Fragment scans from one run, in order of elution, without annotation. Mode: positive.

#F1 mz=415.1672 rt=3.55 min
#1 {245.069, 999}
#2 {263.080, 650}
#3 {227.059, 582}
#4 {209.049, 152}
#5 {246.073, 85}
#6 {228.061, 69}
#7 {415.164, 62}
#8 {189.043, 54}
#9 {264.086, 45}
#10 {281.090, 40}
#11 {153.022, 36}
#12 {171.034, 33}

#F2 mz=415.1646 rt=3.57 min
#1 {245.070, 999}
#2 {263.081, 609}
#3 {227.059, 512}
#4 {209.048, 167}
#5 {189.044, 100}
#6 {246.071, 88}
#7 {228.062, 56}
#8 {171.035, 50}
#9 {223.094, 43}
#10 {264.084, 42}
#11 {153.023, 41}
#12 {281.090, 34}
#13 {247.077, 33}

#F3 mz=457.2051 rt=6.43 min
#1 {155.011, 999}
#2 {98.985, 353}
#3 {123.040, 197}
#4 {313.274, 163}
#5 {183.063, 163}
#6 {237.108, 155}
#7 {137.057, 140}
#8 {229.047, 120}
#9 {197.076, 118}
#10 {173.021, 113}
#11 {179.068, 110}
#12 {121.064, 93}
#13 {269.140, 93}
#14 {193.082, 90}
#15 {251.123, 89}
#16 {139.075, 84}
#17 {111.082, 83}
#18 {397.203, 78}

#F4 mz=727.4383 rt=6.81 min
#1 {727.438, 999}
#2 {123.043, 147}
#3 {193.083, 106}
#4 {181.083, 80}
#5 {197.079, 68}
#6 {177.089, 66}
#7 {209.082, 59}
#8 {251.124, 58}
#9 {724.461, 55}
#10 {253.105, 54}
#11 {133.086, 50}
#12 {165.090, 49}
#13 {335.183, 48}
#14 {295.116, 47}
#15 {163.073, 46}
#16 {121.064, 44}
#17 {179.073, 43}
#18 {251.090, 43}

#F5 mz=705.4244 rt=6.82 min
#1 {705.423, 999}
#2 {137.057, 74}
#3 {403.202, 71}
#4 {123.042, 68}
#5 {253.139, 64}
#6 {211.097, 58}
#7 {209.078, 58}
#8 {329.159, 57}
#9 {399.194, 57}
#10 {407.197, 51}
#11 {181.081, 48}
#12 {255.116, 48}
#13 {113.059, 47}
#14 {355.170, 45}
#15 {325.162, 45}
#16 {97.065, 44}
#17 {399.321, 44}
#18 {385.188, 42}

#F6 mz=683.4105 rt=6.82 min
#1 {683.409, 999}
#2 {209.079, 82}
#3 {295.152, 74}
#4 {121.062, 73}
#5 {89.059, 73}
#6 {379.201, 68}
#7 {293.133, 65}
#8 {181.085, 62}
#9 {397.188, 58}
#10 {166.059, 58}
#11 {165.093, 55}
#12 {251.125, 52}
#13 {193.087, 51}
#14 {123.042, 50}
#15 {137.056, 46}
#16 {281.146, 45}
#17 {323.146, 45}
#18 {681.350, 44}

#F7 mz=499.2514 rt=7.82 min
#1 {123.042, 999}
#2 {496.277, 562}
#3 {497.283, 558}
#4 {137.057, 534}
#5 {237.108, 452}
#6 {181.082, 401}
#7 {179.069, 365}
#8 {251.127, 363}
#9 {223.093, 290}
#10 {497.360, 287}
#11 {183.061, 283}
#12 {195.099, 283}
#13 {253.103, 269}
#14 {369.186, 259}
#15 {499.249, 239}
#16 {255.116, 233}
#17 {207.099, 231}
#18 {295.150, 230}

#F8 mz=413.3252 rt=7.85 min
#1 {413.324, 999}
#2 {209.080, 121}
#3 {123.040, 91}
#4 {223.094, 91}
#5 {181.084, 76}
#6 {255.117, 75}
#7 {137.060, 69}
#8 {237.116, 62}
#9 {179.067, 62}
#10 {119.085, 61}
#11 {411.203, 60}
#12 {197.078, 57}
#13 {121.098, 56}
#14 {267.124, 54}
#15 {251.090, 52}
#16 {193.086, 46}
#17 {239.090, 46}
#18 {149.133, 45}

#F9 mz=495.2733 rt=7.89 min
#1 {495.278, 999}
#2 {123.043, 201}
#3 {137.057, 131}
#4 {209.081, 130}
#5 {137.096, 116}
#6 {309.131, 104}
#7 {221.117, 96}
#8 {179.068, 94}
#9 {223.097, 90}
#10 {237.110, 78}
#11 {493.275, 78}
#12 {493.210, 76}
#13 {221.080, 71}
#14 {251.123, 68}
#15 {193.119, 68}
#16 {441.218, 67}
#17 {125.020, 60}
#18 {163.070, 58}

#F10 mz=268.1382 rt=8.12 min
#1 {238.128, 999}
#2 {202.099, 623}
#3 {209.107, 560}
#4 {195.090, 378}
#5 {216.096, 324}
#6 {210.115, 310}
#7 {194.084, 263}
#8 {223.106, 246}
#9 {224.127, 187}
#10 {203.107, 152}
#11 {204.117, 143}
#12 {230.111, 142}
#13 {196.100, 123}
#14 {208.101, 110}
#15 {187.078, 102}
#16 {201.092, 100}
#17 {217.105, 99}
#18 {197.111, 96}

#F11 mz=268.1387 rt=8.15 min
#1 {238.129, 999}
#2 {209.107, 572}
#3 {202.098, 504}
#4 {216.097, 497}
#5 {195.091, 428}
#6 {224.113, 327}
#7 {210.113, 314}
#8 {196.099, 260}
#9 {203.106, 230}
#10 {223.104, 219}
#11 {197.106, 198}
#12 {217.118, 170}
#13 {204.113, 162}
#14 {194.084, 157}
#15 {211.122, 150}
#16 {231.139, 114}
#17 {190.100, 102}
#18 {188.082, 96}

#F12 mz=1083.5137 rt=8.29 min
#1 {535.270, 999}
#2 {536.274, 357}
#3 {537.282, 268}
#4 {538.288, 97}

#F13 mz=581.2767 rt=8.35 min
#1 {581.276, 999}
#2 {237.108, 184}
#3 {123.041, 172}
#4 {550.259, 145}
#5 {209.077, 133}
#6 {123.078, 127}
#7 {137.060, 125}
#8 {153.051, 116}
#9 {197.076, 111}
#10 {579.416, 110}
#11 {277.145, 105}
#12 {121.063, 98}
#13 {335.180, 90}
#14 {193.084, 89}
#15 {293.175, 89}
#16 {181.083, 86}
#17 {337.128, 84}
#18 {339.145, 78}

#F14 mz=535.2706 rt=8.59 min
#1 {535.271, 999}
#2 {123.041, 74}
#3 {137.058, 70}
#4 {197.077, 67}
#5 {237.109, 67}
#6 {181.083, 64}
#7 {195.100, 61}
#8 {255.116, 61}
#9 {533.378, 55}
#10 {179.067, 47}
#11 {135.118, 46}
#12 {533.249, 45}
#13 {271.116, 45}
#14 {267.119, 41}
#15 {507.275, 40}
#16 {532.359, 35}
#17 {265.105, 34}
#18 {251.128, 33}

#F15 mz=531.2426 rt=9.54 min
#1 {123.042, 999}
#2 {197.079, 478}
#3 {195.099, 380}
#4 {181.082, 350}
#5 {137.057, 339}
#6 {255.120, 312}
#7 {179.070, 257}
#8 {529.426, 239}
#9 {193.084, 232}
#10 {209.078, 189}
#11 {267.121, 187}
#12 {165.050, 184}
#13 {211.094, 180}
#14 {251.088, 179}
#15 {235.094, 153}
#16 {237.109, 151}
#17 {223.091, 146}
#18 {529.262, 141}

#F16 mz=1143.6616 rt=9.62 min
#1 {1143.661, 999}
#2 {583.322, 23}
#3 {565.317, 18}
#4 {601.338, 12}
#5 {181.083, 11}
#6 {269.136, 10}
#7 {369.196, 10}
#8 {397.179, 9}
#9 {311.151, 9}
#10 {195.101, 9}
#11 {329.155, 8}
#12 {197.078, 8}
#13 {341.156, 7}
#14 {237.109, 7}
#15 {271.120, 7}
#16 {395.201, 7}
#17 {265.110, 7}
#18 {179.070, 6}

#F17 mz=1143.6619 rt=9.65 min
#1 {1143.659, 999}
#2 {211.096, 29}
#3 {583.333, 27}
#4 {369.191, 19}
#5 {237.105, 19}
#6 {565.314, 19}
#7 {193.080, 17}
#8 {123.041, 17}
#9 {584.329, 15}
#10 {583.292, 15}
#11 {165.054, 15}
#12 {601.337, 15}
#13 {295.153, 14}
#14 {269.134, 13}
#15 {113.060, 13}
#16 {744.449, 12}
#17 {601.275, 12}
#18 {164.085, 12}

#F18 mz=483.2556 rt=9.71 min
#1 {123.042, 999}
#2 {237.110, 789}
#3 {181.084, 732}
#4 {295.150, 529}
#5 {480.514, 490}
#6 {137.057, 383}
#7 {481.518, 375}
#8 {235.130, 351}
#9 {251.125, 319}
#10 {483.254, 315}
#11 {193.083, 310}
#12 {179.070, 298}
#13 {481.271, 278}
#14 {209.077, 277}
#15 {309.168, 254}
#16 {239.084, 223}
#17 {123.081, 222}
#18 {277.146, 220}

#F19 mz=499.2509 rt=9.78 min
#1 {123.042, 999}
#2 {237.110, 670}
#3 {181.084, 580}
#4 {295.152, 511}
#5 {209.078, 509}
#6 {137.058, 456}
#7 {235.130, 439}
#8 {255.119, 428}
#9 {499.250, 400}
#10 {309.165, 327}
#11 {197.077, 321}
#12 {179.068, 303}
#13 {223.093, 299}
#14 {195.097, 259}
#15 {251.124, 254}
#16 {497.268, 245}
#17 {193.083, 212}
#18 {311.145, 211}

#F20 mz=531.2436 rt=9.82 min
#1 {529.459, 999}
#2 {123.041, 703}
#3 {255.120, 403}
#4 {137.058, 338}
#5 {197.077, 327}
#6 {209.078, 220}
#7 {181.083, 212}
#8 {195.099, 167}
#9 {211.093, 166}
#10 {295.154, 155}
#11 {193.085, 151}
#12 {179.070, 129}
#13 {253.104, 125}
#14 {271.118, 119}
#15 {329.157, 113}
#16 {183.061, 108}
#17 {267.121, 108}
#18 {269.137, 100}

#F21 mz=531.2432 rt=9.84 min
#1 {529.458, 999}
#2 {123.042, 597}
#3 {197.078, 392}
#4 {181.084, 323}
#5 {211.093, 252}
#6 {137.059, 249}
#7 {255.120, 206}
#8 {179.067, 182}
#9 {223.093, 179}
#10 {209.078, 177}
#11 {529.409, 175}
#12 {267.122, 168}
#13 {529.263, 166}
#14 {195.097, 158}
#15 {183.060, 141}
#16 {283.114, 133}
#17 {329.159, 121}
#18 {193.086, 115}

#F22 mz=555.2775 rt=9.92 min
#1 {123.042, 999}
#2 {181.084, 711}
#3 {237.111, 507}
#4 {295.150, 413}
#5 {195.097, 393}
#6 {197.078, 363}
#7 {137.057, 359}
#8 {193.083, 358}
#9 {251.125, 348}
#10 {267.120, 295}
#11 {235.131, 283}
#12 {255.119, 278}
#13 {209.076, 274}
#14 {553.284, 267}
#15 {183.064, 245}
#16 {223.096, 239}
#17 {239.121, 230}
#18 {555.274, 222}

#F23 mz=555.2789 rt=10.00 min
#1 {123.042, 999}
#2 {237.110, 721}
#3 {181.083, 509}
#4 {195.099, 492}
#5 {197.078, 491}
#6 {295.150, 409}
#7 {137.057, 378}
#8 {311.144, 338}
#9 {179.068, 325}
#10 {209.080, 261}
#11 {251.126, 256}
#12 {555.286, 255}
#13 {309.164, 242}
#14 {235.130, 230}
#15 {121.063, 222}
#16 {193.083, 214}
#17 {223.093, 207}
#18 {351.178, 184}

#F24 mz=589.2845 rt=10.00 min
#1 {123.042, 999}
#2 {255.118, 604}
#3 {329.158, 602}
#4 {137.057, 597}
#5 {197.077, 541}
#6 {181.085, 514}
#7 {587.494, 473}
#8 {237.108, 440}
#9 {587.540, 369}
#10 {195.099, 351}
#11 {211.093, 320}
#12 {193.084, 311}
#13 {311.149, 293}
#14 {179.067, 286}
#15 {267.119, 283}
#16 {251.127, 282}
#17 {209.079, 258}
#18 {295.152, 235}

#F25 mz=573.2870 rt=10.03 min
#1 {181.084, 999}
#2 {123.043, 909}
#3 {197.078, 719}
#4 {237.112, 699}
#5 {195.100, 479}
#6 {137.058, 447}
#7 {209.079, 443}
#8 {329.158, 390}
#9 {311.146, 320}
#10 {255.120, 315}
#11 {267.119, 299}
#12 {573.288, 298}
#13 {193.082, 285}
#14 {253.106, 283}
#15 {313.163, 274}
#16 {251.126, 266}
#17 {138.064, 259}
#18 {295.153, 254}

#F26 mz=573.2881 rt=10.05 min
#1 {123.042, 999}
#2 {181.082, 729}
#3 {329.158, 650}
#4 {195.100, 641}
#5 {137.057, 536}
#6 {197.080, 414}
#7 {255.121, 397}
#8 {253.142, 358}
#9 {237.109, 352}
#10 {253.105, 318}
#11 {179.067, 316}
#12 {183.064, 311}
#13 {193.085, 305}
#14 {251.124, 285}
#15 {311.144, 284}
#16 {267.122, 256}
#17 {271.116, 251}
#18 {211.092, 249}

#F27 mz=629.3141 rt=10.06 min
#1 {123.041, 999}
#2 {329.157, 754}
#3 {197.079, 548}
#4 {237.109, 539}
#5 {181.083, 475}
#6 {209.079, 434}
#7 {251.123, 394}
#8 {255.121, 378}
#9 {311.149, 366}
#10 {195.099, 348}
#11 {121.064, 338}
#12 {627.529, 332}
#13 {267.120, 300}
#14 {325.161, 299}
#15 {137.056, 285}
#16 {327.144, 284}
#17 {627.322, 270}
#18 {223.093, 260}

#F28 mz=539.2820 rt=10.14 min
#1 {123.042, 999}
#2 {237.111, 631}
#3 {181.085, 546}
#4 {295.150, 450}
#5 {209.078, 439}
#6 {223.095, 370}
#7 {539.288, 317}
#8 {137.057, 314}
#9 {293.136, 307}
#10 {537.268, 299}
#11 {251.126, 281}
#12 {283.117, 261}
#13 {253.106, 261}
#14 {197.081, 256}
#15 {179.067, 252}
#16 {195.101, 250}
#17 {295.115, 249}
#18 {267.124, 236}

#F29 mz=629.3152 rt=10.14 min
#1 {123.042, 999}
#2 {137.057, 536}
#3 {181.084, 522}
#4 {329.159, 518}
#5 {121.064, 480}
#6 {325.163, 440}
#7 {237.108, 395}
#8 {255.120, 393}
#9 {627.528, 390}
#10 {195.100, 389}
#11 {197.077, 382}
#12 {369.190, 357}
#13 {295.152, 355}
#14 {313.165, 310}
#15 {209.078, 305}
#16 {267.121, 299}
#17 {193.085, 292}
#18 {183.063, 281}

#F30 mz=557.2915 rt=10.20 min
#1 {123.042, 999}
#2 {237.111, 758}
#3 {181.082, 615}
#4 {137.058, 520}
#5 {197.077, 507}
#6 {251.126, 466}
#7 {295.152, 463}
#8 {255.123, 441}
#9 {209.079, 341}
#10 {235.130, 341}
#11 {183.063, 338}
#12 {557.294, 328}
#13 {555.305, 300}
#14 {311.145, 299}
#15 {195.098, 297}
#16 {307.152, 278}
#17 {221.115, 255}
#18 {121.062, 243}

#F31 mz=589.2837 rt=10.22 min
#1 {123.041, 999}
#2 {137.057, 448}
#3 {197.079, 430}
#4 {181.083, 371}
#5 {329.156, 347}
#6 {195.100, 342}
#7 {237.110, 269}
#8 {255.123, 268}
#9 {211.093, 227}
#10 {311.146, 224}
#11 {223.094, 201}
#12 {587.452, 197}
#13 {313.163, 196}
#14 {269.135, 191}
#15 {587.507, 180}
#16 {587.393, 177}
#17 {267.121, 176}
#18 {295.152, 170}

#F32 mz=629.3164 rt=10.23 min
#1 {123.042, 999}
#2 {329.156, 912}
#3 {137.057, 625}
#4 {197.079, 601}
#5 {181.083, 587}
#6 {195.098, 557}
#7 {121.065, 526}
#8 {237.109, 500}
#9 {323.146, 456}
#10 {627.533, 368}
#11 {251.126, 343}
#12 {223.094, 335}
#13 {255.120, 331}
#14 {209.079, 320}
#15 {295.151, 317}
#16 {313.161, 299}
#17 {311.144, 289}
#18 {341.159, 278}

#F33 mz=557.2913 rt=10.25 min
#1 {123.042, 999}
#2 {181.083, 833}
#3 {237.109, 811}
#4 {195.098, 659}
#5 {295.153, 542}
#6 {197.079, 413}
#7 {311.147, 380}
#8 {183.063, 375}
#9 {255.121, 353}
#10 {555.287, 348}
#11 {137.057, 342}
#12 {179.065, 342}
#13 {223.096, 341}
#14 {251.125, 331}
#15 {209.078, 328}
#16 {193.083, 256}
#17 {179.103, 228}
#18 {313.158, 220}

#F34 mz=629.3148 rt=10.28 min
#1 {123.041, 999}
#2 {137.057, 795}
#3 {329.155, 685}
#4 {121.064, 682}
#5 {197.078, 627}
#6 {237.109, 603}
#7 {181.083, 572}
#8 {209.079, 563}
#9 {195.100, 544}
#10 {255.122, 501}
#11 {627.521, 487}
#12 {325.161, 411}
#13 {211.094, 399}
#14 {311.146, 383}
#15 {253.106, 379}
#16 {295.150, 368}
#17 {251.123, 361}
#18 {323.148, 350}

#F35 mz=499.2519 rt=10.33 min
#1 {123.042, 999}
#2 {237.109, 928}
#3 {181.084, 820}
#4 {295.154, 521}
#5 {195.099, 463}
#6 {137.058, 462}
#7 {223.094, 460}
#8 {183.061, 451}
#9 {499.253, 442}
#10 {179.067, 428}
#11 {193.083, 391}
#12 {197.079, 374}
#13 {179.106, 368}
#14 {255.122, 356}
#15 {267.120, 343}
#16 {209.078, 335}
#17 {251.123, 328}
#18 {235.131, 298}

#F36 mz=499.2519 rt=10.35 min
#1 {123.042, 999}
#2 {181.084, 615}
#3 {237.110, 585}
#4 {195.100, 442}
#5 {197.079, 386}
#6 {255.121, 345}
#7 {137.058, 306}
#8 {209.079, 291}
#9 {179.068, 288}
#10 {223.094, 264}
#11 {177.087, 246}
#12 {193.086, 244}
#13 {235.131, 225}
#14 {309.166, 221}
#15 {251.127, 208}
#16 {369.188, 195}
#17 {183.063, 192}
#18 {165.052, 190}

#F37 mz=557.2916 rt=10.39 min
#1 {123.041, 999}
#2 {181.084, 984}
#3 {237.109, 668}
#4 {557.295, 630}
#5 {197.078, 485}
#6 {137.059, 456}
#7 {193.084, 444}
#8 {295.152, 386}
#9 {209.077, 383}
#10 {311.148, 374}
#11 {235.131, 345}
#12 {251.126, 333}
#13 {195.099, 333}
#14 {221.115, 326}
#15 {253.141, 323}
#16 {179.105, 310}
#17 {223.095, 293}
#18 {179.069, 289}

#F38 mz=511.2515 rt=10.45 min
#1 {123.042, 999}
#2 {237.109, 704}
#3 {181.084, 528}
#4 {209.078, 458}
#5 {282.279, 416}
#6 {251.126, 398}
#7 {223.092, 390}
#8 {195.101, 384}
#9 {254.247, 376}
#10 {267.119, 369}
#11 {197.078, 351}
#12 {193.083, 347}
#13 {165.052, 267}
#14 {137.056, 263}
#15 {239.090, 263}
#16 {235.131, 255}
#17 {191.069, 254}
#18 {508.556, 249}

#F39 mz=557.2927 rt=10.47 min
#1 {123.042, 999}
#2 {181.084, 619}
#3 {195.098, 478}
#4 {295.151, 446}
#5 {237.109, 443}
#6 {137.058, 442}
#7 {197.079, 414}
#8 {255.117, 324}
#9 {209.078, 317}
#10 {223.092, 290}
#11 {251.125, 281}
#12 {221.112, 254}
#13 {309.165, 249}
#14 {367.209, 242}
#15 {311.146, 241}
#16 {193.084, 239}
#17 {179.070, 237}
#18 {239.089, 226}

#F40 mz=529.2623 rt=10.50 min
#1 {123.042, 999}
#2 {197.077, 626}
#3 {137.058, 595}
#4 {181.083, 583}
#5 {209.079, 510}
#6 {223.095, 432}
#7 {255.120, 415}
#8 {267.124, 412}
#9 {195.098, 356}
#10 {283.113, 316}
#11 {237.110, 311}
#12 {193.084, 306}
#13 {529.268, 272}
#14 {527.243, 246}
#15 {211.093, 231}
#16 {251.126, 229}
#17 {179.069, 226}
#18 {165.052, 216}

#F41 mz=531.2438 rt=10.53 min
#1 {123.042, 999}
#2 {197.079, 591}
#3 {137.058, 585}
#4 {255.120, 567}
#5 {181.085, 465}
#6 {209.077, 415}
#7 {267.120, 330}
#8 {237.110, 322}
#9 {195.099, 251}
#10 {193.083, 248}
#11 {121.063, 237}
#12 {529.458, 231}
#13 {529.427, 216}
#14 {339.178, 214}
#15 {179.069, 209}
#16 {529.265, 209}
#17 {211.094, 203}
#18 {271.116, 197}

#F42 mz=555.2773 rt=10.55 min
#1 {123.042, 999}
#2 {181.083, 622}
#3 {237.110, 532}
#4 {295.151, 497}
#5 {223.095, 429}
#6 {195.099, 381}
#7 {255.123, 365}
#8 {137.056, 338}
#9 {209.078, 301}
#10 {179.068, 286}
#11 {193.084, 280}
#12 {267.120, 262}
#13 {197.079, 260}
#14 {221.115, 245}
#15 {553.300, 241}
#16 {179.104, 236}
#17 {235.130, 233}
#18 {251.126, 232}

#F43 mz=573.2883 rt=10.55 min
#1 {123.041, 999}
#2 {181.083, 945}
#3 {329.157, 692}
#4 {197.079, 628}
#5 {237.109, 565}
#6 {137.057, 557}
#7 {223.095, 527}
#8 {255.120, 490}
#9 {571.504, 431}
#10 {195.100, 424}
#11 {193.084, 384}
#12 {313.161, 380}
#13 {183.065, 379}
#14 {209.078, 372}
#15 {311.145, 334}
#16 {573.291, 333}
#17 {163.072, 321}
#18 {269.132, 301}

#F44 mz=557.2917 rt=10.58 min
#1 {123.042, 999}
#2 {237.109, 783}
#3 {181.084, 778}
#4 {195.099, 617}
#5 {137.057, 582}
#6 {179.069, 482}
#7 {223.095, 477}
#8 {295.152, 436}
#9 {197.079, 403}
#10 {311.147, 363}
#11 {255.119, 350}
#12 {309.167, 322}
#13 {193.084, 285}
#14 {211.092, 283}
#15 {557.293, 279}
#16 {183.063, 268}
#17 {251.125, 268}
#18 {555.285, 257}

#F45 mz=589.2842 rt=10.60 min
#1 {123.042, 999}
#2 {197.079, 538}
#3 {181.083, 532}
#4 {237.110, 497}
#5 {329.158, 444}
#6 {255.122, 442}
#7 {137.057, 406}
#8 {195.099, 365}
#9 {211.094, 330}
#10 {311.148, 329}
#11 {587.495, 304}
#12 {209.077, 300}
#13 {251.123, 264}
#14 {121.062, 216}
#15 {587.552, 188}
#16 {183.064, 172}
#17 {269.137, 171}
#18 {253.104, 161}

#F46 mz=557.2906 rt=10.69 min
#1 {123.042, 999}
#2 {181.083, 929}
#3 {295.150, 678}
#4 {237.109, 642}
#5 {197.078, 516}
#6 {137.059, 491}
#7 {255.122, 463}
#8 {209.078, 388}
#9 {235.133, 349}
#10 {195.100, 344}
#11 {557.292, 343}
#12 {251.126, 341}
#13 {193.084, 331}
#14 {253.104, 319}
#15 {311.145, 315}
#16 {253.142, 311}
#17 {179.067, 308}
#18 {555.294, 303}

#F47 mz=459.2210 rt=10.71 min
#1 {123.042, 999}
#2 {197.079, 543}
#3 {181.083, 477}
#4 {137.057, 458}
#5 {255.120, 458}
#6 {183.062, 455}
#7 {269.135, 419}
#8 {138.063, 299}
#9 {329.155, 251}
#10 {195.100, 243}
#11 {237.113, 212}
#12 {179.069, 210}
#13 {211.093, 207}
#14 {165.054, 205}
#15 {179.106, 199}
#16 {459.226, 195}
#17 {193.083, 192}
#18 {457.250, 180}

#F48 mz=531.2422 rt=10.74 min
#1 {123.042, 999}
#2 {181.084, 457}
#3 {197.079, 446}
#4 {137.057, 423}
#5 {255.121, 415}
#6 {209.079, 391}
#7 {211.095, 351}
#8 {195.100, 264}
#9 {529.424, 255}
#10 {271.116, 220}
#11 {251.127, 198}
#12 {165.052, 197}
#13 {193.081, 196}
#14 {237.111, 195}
#15 {253.102, 186}
#16 {281.136, 168}
#17 {179.067, 166}
#18 {183.064, 166}

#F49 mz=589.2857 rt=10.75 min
#1 {123.042, 999}
#2 {137.057, 845}
#3 {181.084, 660}
#4 {329.158, 575}
#5 {197.079, 554}
#6 {237.109, 551}
#7 {195.098, 509}
#8 {255.122, 493}
#9 {251.126, 348}
#10 {311.147, 329}
#11 {209.079, 328}
#12 {587.482, 321}
#13 {269.136, 303}
#14 {309.167, 294}
#15 {313.166, 290}
#16 {295.150, 289}
#17 {165.054, 288}
#18 {587.306, 280}

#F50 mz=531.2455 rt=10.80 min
#1 {123.042, 999}
#2 {137.057, 677}
#3 {197.078, 590}
#4 {255.120, 556}
#5 {211.094, 541}
#6 {209.078, 501}
#7 {181.083, 491}
#8 {179.067, 383}
#9 {193.083, 345}
#10 {529.267, 341}
#11 {253.104, 318}
#12 {195.099, 311}
#13 {269.136, 263}
#14 {239.091, 248}
#15 {267.118, 248}
#16 {237.108, 237}
#17 {239.126, 228}
#18 {183.064, 227}

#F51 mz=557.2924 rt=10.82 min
#1 {123.042, 999}
#2 {181.084, 827}
#3 {237.108, 567}
#4 {195.100, 540}
#5 {295.150, 534}
#6 {137.057, 467}
#7 {209.077, 392}
#8 {197.078, 383}
#9 {251.125, 341}
#10 {253.104, 313}
#11 {179.068, 277}
#12 {555.298, 274}
#13 {255.121, 273}
#14 {193.083, 246}
#15 {223.095, 230}
#16 {221.115, 229}
#17 {253.139, 221}
#18 {311.150, 218}

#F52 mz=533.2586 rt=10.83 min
#1 {123.042, 999}
#2 {137.058, 696}
#3 {255.121, 561}
#4 {197.079, 521}
#5 {181.084, 410}
#6 {211.094, 331}
#7 {195.099, 316}
#8 {531.360, 311}
#9 {179.067, 294}
#10 {193.083, 266}
#11 {209.076, 225}
#12 {237.107, 219}
#13 {177.093, 190}
#14 {271.115, 178}
#15 {343.177, 175}
#16 {163.074, 173}
#17 {121.064, 168}
#18 {329.160, 168}

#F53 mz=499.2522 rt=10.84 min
#1 {123.042, 999}
#2 {181.084, 733}
#3 {237.110, 651}
#4 {195.100, 512}
#5 {137.057, 451}
#6 {209.076, 383}
#7 {295.150, 335}
#8 {197.078, 307}
#9 {179.068, 294}
#10 {255.122, 276}
#11 {223.092, 275}
#12 {499.253, 270}
#13 {121.062, 269}
#14 {309.168, 268}
#15 {177.088, 264}
#16 {251.128, 263}
#17 {235.131, 233}
#18 {497.263, 203}

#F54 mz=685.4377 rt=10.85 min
#1 {685.437, 999}
#2 {123.042, 66}
#3 {255.122, 50}
#4 {329.159, 45}
#5 {137.058, 39}
#6 {237.113, 38}
#7 {197.078, 37}
#8 {209.079, 34}
#9 {181.084, 29}
#10 {295.153, 27}
#11 {267.120, 24}
#12 {325.164, 23}
#13 {251.126, 23}
#14 {323.146, 21}
#15 {311.147, 21}
#16 {683.365, 20}
#17 {369.187, 20}
#18 {193.083, 19}

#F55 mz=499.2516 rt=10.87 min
#1 {123.042, 999}
#2 {237.111, 628}
#3 {181.084, 512}
#4 {137.058, 401}
#5 {195.098, 384}
#6 {251.127, 329}
#7 {197.078, 315}
#8 {179.066, 310}
#9 {295.151, 303}
#10 {255.122, 278}
#11 {235.132, 272}
#12 {223.094, 255}
#13 {497.280, 248}
#14 {121.062, 245}
#15 {209.077, 242}
#16 {267.121, 231}
#17 {193.084, 224}
#18 {179.105, 221}

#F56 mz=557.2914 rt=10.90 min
#1 {123.042, 999}
#2 {237.111, 713}
#3 {137.057, 699}
#4 {197.078, 640}
#5 {181.084, 635}
#6 {195.099, 595}
#7 {251.126, 534}
#8 {255.120, 436}
#9 {295.152, 388}
#10 {223.093, 384}
#11 {177.089, 373}
#12 {235.129, 353}
#13 {179.069, 307}
#14 {557.286, 300}
#15 {283.117, 264}
#16 {183.061, 260}
#17 {211.095, 258}
#18 {239.090, 249}

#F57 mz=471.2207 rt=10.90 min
#1 {123.042, 999}
#2 {209.077, 615}
#3 {181.085, 329}
#4 {137.057, 315}
#5 {193.082, 272}
#6 {197.078, 268}
#7 {223.094, 266}
#8 {195.098, 221}
#9 {267.120, 208}
#10 {207.099, 197}
#11 {121.062, 191}
#12 {255.119, 186}
#13 {283.117, 181}
#14 {235.132, 178}
#15 {251.123, 175}
#16 {469.241, 175}
#17 {237.110, 167}
#18 {179.069, 163}

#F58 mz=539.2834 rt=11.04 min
#1 {123.042, 999}
#2 {237.109, 643}
#3 {181.084, 528}
#4 {235.130, 410}
#5 {209.078, 390}
#6 {539.277, 381}
#7 {537.270, 371}
#8 {195.098, 345}
#9 {193.084, 320}
#10 {137.057, 309}
#11 {295.151, 279}
#12 {277.140, 254}
#13 {251.124, 247}
#14 {293.139, 239}
#15 {179.105, 239}
#16 {353.194, 234}
#17 {309.168, 233}
#18 {177.090, 205}

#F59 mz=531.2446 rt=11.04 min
#1 {123.042, 999}
#2 {181.083, 589}
#3 {255.120, 569}
#4 {197.077, 515}
#5 {137.058, 503}
#6 {209.078, 465}
#7 {211.095, 367}
#8 {121.062, 267}
#9 {195.098, 266}
#10 {267.122, 252}
#11 {271.114, 246}
#12 {179.103, 245}
#13 {193.084, 233}
#14 {223.094, 233}
#15 {529.268, 213}
#16 {221.115, 209}
#17 {529.421, 206}
#18 {529.449, 206}

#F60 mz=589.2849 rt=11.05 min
#1 {123.042, 999}
#2 {137.057, 704}
#3 {181.083, 661}
#4 {197.079, 613}
#5 {255.120, 573}
#6 {237.111, 568}
#7 {329.157, 539}
#8 {195.100, 528}
#9 {209.078, 360}
#10 {311.146, 341}
#11 {587.465, 303}
#12 {325.162, 277}
#13 {211.092, 265}
#14 {267.120, 260}
#15 {283.117, 255}
#16 {183.062, 244}
#17 {313.162, 230}
#18 {295.153, 225}

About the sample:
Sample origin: Ceratotherium simum simum
Mass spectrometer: maXis
Preparation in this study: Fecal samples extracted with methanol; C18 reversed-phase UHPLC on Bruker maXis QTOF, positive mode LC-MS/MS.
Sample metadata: extract: methanol; material: feces; method: C18 UHPLC, Bruker maXis QTOF, positive mode
Project: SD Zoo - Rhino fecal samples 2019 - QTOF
